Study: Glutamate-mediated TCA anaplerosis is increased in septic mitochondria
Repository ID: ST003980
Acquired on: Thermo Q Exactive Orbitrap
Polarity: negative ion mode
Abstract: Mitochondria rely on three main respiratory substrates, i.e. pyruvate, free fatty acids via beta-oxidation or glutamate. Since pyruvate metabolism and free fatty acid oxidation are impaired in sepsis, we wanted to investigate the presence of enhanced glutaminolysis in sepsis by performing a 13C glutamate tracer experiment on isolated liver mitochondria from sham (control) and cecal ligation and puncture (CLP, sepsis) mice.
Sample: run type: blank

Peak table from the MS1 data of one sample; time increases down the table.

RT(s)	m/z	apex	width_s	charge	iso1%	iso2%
1606	280.193	1.5e7	25	1	19	-
1606	599.477	1.3e7	6	1	33	7
1606	321.256	4.0e6	5	1	23	-
1606	99.045	2.8e6	5	-	-	-
1606	683.497	2.6e6	5	1	43	-
1606	239.177	2.0e6	9	-	-	-
1606	299.226	1.9e6	7	-	-	-
1606	197.166	1.7e6	6	-	-	-
1606	302.190	1.7e6	7	-	-	-
1606	207.151	1.5e6	6	-	-	-
1606	400.328	1.5e6	63	-	-	-
1606	155.108	1.4e6	7	-	-	-
1606	400.235	1.3e6	5	-	-	-
1606	271.204	1.3e6	6	-	-	-
1606	141.017	1.3e7	162	-	-	-
1606	87.045	1.0e7	14	-	-	-
1606	254.177	6.7e6	10	1	15	-
1606	207.140	4.5e6	5	1	16	-
1606	621.458	4.0e6	6	1	40	-
1606	566.456	3.3e6	6	1	40	-
1606	270.172	2.6e6	6	1	24	-
1606	299.245	1.6e6	3	-	-	-
1606	295.156	1.4e6	6	-	-	-
1606	269.140	1.3e6	6	-	-	-
1606	329.209	1.2e6	6	-	-	-
1607	297.048	4.6e6	7	-	-	-
1607	223.135	2.4e6	7	-	-	-
1607	224.143	1.7e6	5	-	-	-
1607	579.512	1.4e6	6	1	46	-
1607	405.277	1.2e6	8	-	-	-
1608	209.155	7.9e6	5	1	15	-
1608	196.098	3.2e6	11	1	11	-
1608	253.145	2.1e6	6	-	-	-
1608	167.108	2.0e6	14	-	-	-
1608	399.251	1.7e6	6	1	21	-
1608	165.979	1.3e6	7	-	-	-
1609	222.118	6.5e6	5	1	10	-
1609	399.324	5.7e6	73	-	-	-
1609	308.188	1.4e6	7	-	-	-
1609	395.256	1.2e6	12	-	-	-
1609	379.225	1.2e6	7	-	-	-
1609	572.430	1.2e6	5	1	36	-
1609	353.282	5.9e6	9	-	-	-
1609	324.219	2.6e6	5	1	22	-
1609	313.214	2.4e6	5	-	-	-
1609	300.182	1.9e6	5	-	-	-
1609	423.360	1.8e6	6	1	26	-
1609	257.188	1.6e6	7	-	-	-
1609	325.203	1.3e6	6	-	-	-
1609	276.161	1.3e6	11	-	-	-
1610	509.398	5.6e6	4	1	30	-
1610	564.401	1.2e6	5	1	40	-
1610	294.172	7.9e6	11	1	16	-
1610	200.166	4.7e6	9	-	-	-
1610	113.022	3.2e6	6	-	-	-
1610	368.318	2.9e6	11	-	-	-
1610	287.224	2.3e6	6	1	17	-
1610	542.419	1.5e6	4	1	30	-
1610	222.114	1.4e6	7	-	-	-
1610	196.171	1.4e6	6	-	-	-
1611	525.393	9.2e6	5	1	31	5
1611	214.146	9.0e6	5	1	14	-
1611	261.150	4.0e6	5	1	18	-
1611	324.180	3.0e6	5	1	19	-
1611	323.224	2.8e6	5	1	16	-
1611	507.343	2.2e6	4	1	26	-
1611	180.176	1.9e6	5	-	-	-
1611	582.487	1.6e6	5	1	39	-
1611	539.408	1.4e6	6	1	37	-
1611	485.361	1.4e6	3	-	-	-
1611	113.097	1.4e6	6	-	-	-
1611	354.285	1.2e6	10	-	-	-
1612	367.298	6.4e6	18	1	23	-
1612	312.219	4.4e6	5	1	18	-
1612	167.144	2.5e6	9	-	-	-
1612	527.408	1.4e6	6	1	36	-
1613	362.970	1.2e7	5	1	8	-
1613	444.974	2.2e6	6	-	-	-
1613	380.978	1.8e6	6	-	-	-
1613	296.979	1.7e6	5	-	-	-
1613	378.250	1.6e6	11	-	-	-
1614	251.166	7.9e6	6	1	16	-
1614	221.151	3.5e6	3	1	16	22
1614	264.198	2.8e6	22	-	-	-
1614	269.177	1.6e6	7	-	-	-
1614	310.203	8.1e6	6	1	18	-
1614	647.428	6.0e6	5	1	42	9
1614	218.096	1.6e6	6	-	-	-
1615	593.419	6.3e6	6	1	34	-
1615	609.342	5.1e6	5	1	36	-
1615	235.135	2.6e6	6	1	19	-
1615	205.124	2.1e6	4	-	-	-
1615	615.400	1.2e6	6	1	38	-
1616	668.429	2.6e6	5	1	42	-
1616	689.511	2.4e6	5	1	49	-
1616	329.153	1.2e6	5	-	-	-
1616	375.180	1.5e7	6	1	20	-
1616	192.116	6.5e6	6	1	14	-
1616	576.392	5.9e6	6	1	37	-
1616	434.268	3.7e6	5	1	22	-
